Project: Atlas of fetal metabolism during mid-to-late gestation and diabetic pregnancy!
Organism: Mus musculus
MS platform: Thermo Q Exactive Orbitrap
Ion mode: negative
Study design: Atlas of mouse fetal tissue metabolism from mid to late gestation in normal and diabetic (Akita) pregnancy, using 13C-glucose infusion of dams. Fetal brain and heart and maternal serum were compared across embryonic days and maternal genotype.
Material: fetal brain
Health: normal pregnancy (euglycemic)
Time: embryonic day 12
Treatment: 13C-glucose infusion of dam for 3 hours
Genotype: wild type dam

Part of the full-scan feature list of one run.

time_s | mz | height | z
471 | 293.069 | 2.3e4 | -
474 | 148.057 | 1.7e5 | -
474 | 148.044 | 1.6e5 | -
474 | 548.187 | 1.6e5 | -
474 | 98.972 | 1.5e5 | -
474 | 226.047 | 1.3e5 | -
474 | 659.227 | 1.3e5 | -
474 | 105.064 | 1.2e5 | -
474 | 661.234 | 1.2e5 | 1
474 | 146.021 | 1.2e5 | -
474 | 660.230 | 1.0e5 | -
474 | 180.950 | 1.0e5 | -
474 | 96.942 | 9.6e4 | -
474 | 170.032 | 9.1e4 | -
474 | 478.169 | 8.9e4 | -
474 | 245.055 | 8.3e4 | -
474 | 512.174 | 8.1e4 | -
474 | 351.092 | 7.2e4 | -
474 | 337.126 | 7.0e4 | -
474 | 477.165 | 6.6e4 | -
474 | 544.164 | 6.4e4 | -
474 | 214.082 | 5.9e4 | -
474 | 266.040 | 5.3e4 | -
474 | 479.172 | 5.3e4 | -
474 | 349.118 | 4.8e4 | -
474 | 514.181 | 4.7e4 | -
474 | 171.036 | 4.7e4 | -
474 | 250.092 | 4.1e4 | -
474 | 184.987 | 3.7e4 | -
474 | 150.051 | 3.4e4 | -
474 | 353.098 | 2.9e4 | -
474 | 449.104 | 2.9e4 | -
474 | 267.072 | 2.6e4 | -
474 | 309.067 | 2.2e4 | -
477 | 156.028 | 2.0e5 | -
477 | 96.971 | 1.3e5 | -
477 | 244.013 | 1.3e5 | -
477 | 148.045 | 1.2e5 | -
477 | 695.240 | 1.1e5 | 1
477 | 146.069 | 1.1e5 | -
477 | 96.994 | 1.1e5 | -
477 | 244.162 | 1.0e5 | -
477 | 243.956 | 1.0e5 | -
477 | 294.049 | 8.7e4 | -
477 | 242.078 | 7.0e4 | -
477 | 182.083 | 6.9e4 | -
477 | 146.029 | 6.2e4 | -
477 | 317.086 | 6.1e4 | -
477 | 842.291 | 6.0e4 | 1
477 | 96.981 | 4.5e4 | -
477 | 244.112 | 4.4e4 | -
477 | 218.034 | 3.4e4 | -
477 | 118.950 | 2.7e4 | -
477 | 110.023 | 2.6e4 | -
477 | 170.080 | 2.3e4 | -
480 | 343.125 | 1.5e5 | -
480 | 132.033 | 9.1e4 | -
480 | 343.089 | 8.0e4 | -
480 | 213.015 | 5.3e4 | -
480 | 174.055 | 4.5e4 | -
480 | 423.027 | 3.9e4 | -
480 | 283.103 | 3.7e4 | -
480 | 247.092 | 3.6e4 | -
480 | 182.929 | 2.8e4 | -
480 | 184.000 | 2.7e4 | -
480 | 220.145 | 2.4e4 | -
480 | 646.215 | 2.3e4 | -
483 | 334.124 | 2.0e5 | -
483 | 174.045 | 1.5e5 | -
483 | 174.029 | 1.2e5 | -
483 | 174.053 | 7.3e4 | -
483 | 133.025 | 6.3e4 | -
483 | 134.017 | 3.7e4 | -
483 | 132.037 | 3.2e4 | -
483 | 647.218 | 2.8e4 | -
486 | 173.978 | 2.2e5 | -
486 | 174.098 | 2.0e5 | -
486 | 175.036 | 1.8e5 | -
486 | 174.070 | 1.3e5 | -
486 | 316.098 | 1.2e5 | -
486 | 131.081 | 1.2e5 | -
486 | 142.049 | 9.4e4 | -
486 | 116.005 | 9.4e4 | -
486 | 174.049 | 9.3e4 | -
486 | 89.042 | 7.1e4 | -
486 | 317.101 | 7.1e4 | -
486 | 357.105 | 6.8e4 | -
486 | 162.956 | 6.4e4 | -
486 | 174.027 | 5.6e4 | -
486 | 177.039 | 4.7e4 | -
486 | 350.071 | 4.0e4 | -
486 | 184.951 | 3.1e4 | -
486 | 304.075 | 2.7e4 | -
486 | 74.992 | 2.7e4 | -
486 | 137.026 | 2.2e4 | -
489 | 131.033 | 1.1e5 | -
489 | 397.127 | 8.1e4 | -
489 | 287.048 | 8.0e4 | -
489 | 374.084 | 6.5e4 | -
489 | 301.063 | 6.1e4 | -
